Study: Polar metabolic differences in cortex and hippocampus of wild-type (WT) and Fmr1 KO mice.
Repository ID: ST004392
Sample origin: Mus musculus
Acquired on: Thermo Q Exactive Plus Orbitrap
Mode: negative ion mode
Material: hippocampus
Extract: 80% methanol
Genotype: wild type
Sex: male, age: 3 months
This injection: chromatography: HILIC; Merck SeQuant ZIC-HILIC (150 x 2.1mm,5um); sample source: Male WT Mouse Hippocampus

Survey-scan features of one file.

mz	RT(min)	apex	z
146.024	6.28	9.0e4	-
146.972	6.28	7.0e4	-
298.957	6.28	6.1e4	-
187.025	6.28	4.4e4	-
186.965	6.28	2.9e4	-
317.018	6.30	2.8e5	-
376.934	6.30	1.2e5	1
315.003	6.30	8.1e4	-
207.003	6.30	7.0e4	-
89.020	6.30	4.9e4	-
89.026	6.30	4.1e4	-
113.060	6.30	4.0e4	-
476.108	6.30	3.3e4	-
146.081	6.33	1.2e5	-
350.109	6.33	1.1e5	-
122.975	6.33	7.5e4	-
348.097	6.33	5.7e4	-
708.349	6.33	4.1e4	-
214.070	6.33	2.9e4	-
222.098	6.35	2.2e5	-
124.986	6.35	1.2e5	-
158.045	6.35	9.5e4	-
124.986	6.35	6.8e4	-
163.060	6.38	2.4e5	-
369.061	6.38	6.4e4	1
250.072	6.38	3.8e4	1
155.045	6.40	2.6e5	-
95.979	6.40	1.5e5	-
223.028	6.40	2.9e4	-
145.050	6.42	6.1e4	-
188.939	6.42	5.0e4	-
277.025	6.43	1.1e5	-
83.024	6.45	7.9e4	-
89.020	6.45	4.8e4	-
359.077	6.45	4.3e4	-
140.964	6.45	3.4e4	-
169.122	6.45	2.9e4	-
784.151	6.47	1.6e5	1
147.029	6.47	1.4e5	-
153.029	6.47	1.3e5	-
233.078	6.47	5.4e4	-
190.071	6.50	6.8e4	-
391.572	6.50	6.3e4	-
265.044	6.50	3.9e4	-
103.058	6.50	3.6e4	-
228.932	6.50	3.5e4	-
455.098	6.52	8.0e4	-
195.044	6.52	6.6e4	-
128.071	6.52	4.2e4	-
142.997	6.55	2.4e5	-
159.029	6.55	1.2e5	-
256.059	6.55	4.8e4	-
162.958	6.55	4.6e4	-
89.026	6.55	4.5e4	-
206.162	6.55	4.3e4	-
208.934	6.55	2.9e4	-
194.905	6.57	5.0e4	-
89.026	6.57	4.2e4	-
114.055	6.59	3.3e5	-
258.921	6.59	8.2e4	-
188.100	6.59	3.0e4	-
116.079	6.59	3.0e4	-
325.042	6.60	7.5e4	-
152.022	6.62	1.4e5	-
117.074	6.62	1.0e5	-
194.939	6.62	5.9e4	-
213.000	6.62	5.7e4	-
199.097	6.62	3.9e4	-
204.913	6.62	3.6e4	-
213.143	6.62	3.0e4	-
108.019	6.64	1.9e5	-
116.927	6.64	6.5e4	-
198.954	6.64	6.4e4	-
180.957	6.64	3.2e4	-
308.099	6.64	3.1e4	-
456.100	6.65	4.0e4	1
372.971	6.67	5.3e4	-
345.023	6.67	4.6e4	-
142.997	6.69	2.4e5	-
122.966	6.69	5.2e4	-
110.974	6.69	3.3e4	-
206.046	6.69	3.2e4	-
145.051	6.71	1.5e5	-
118.040	6.71	7.3e4	-
77.968	6.71	7.3e4	-
157.051	6.71	7.2e4	-
131.034	6.71	6.8e4	-
150.066	6.71	5.1e4	-
151.032	6.71	4.2e4	-
133.991	6.71	4.1e4	-
151.039	6.71	2.9e4	-
143.070	6.74	7.6e4	-
196.074	6.74	7.3e4	-
105.045	6.74	5.1e4	-
283.081	6.74	3.9e4	-
165.076	6.76	1.8e5	-
304.066	6.76	1.6e5	-
150.041	6.76	7.5e4	-
344.059	6.76	4.8e4	1
254.698	6.76	4.1e4	-
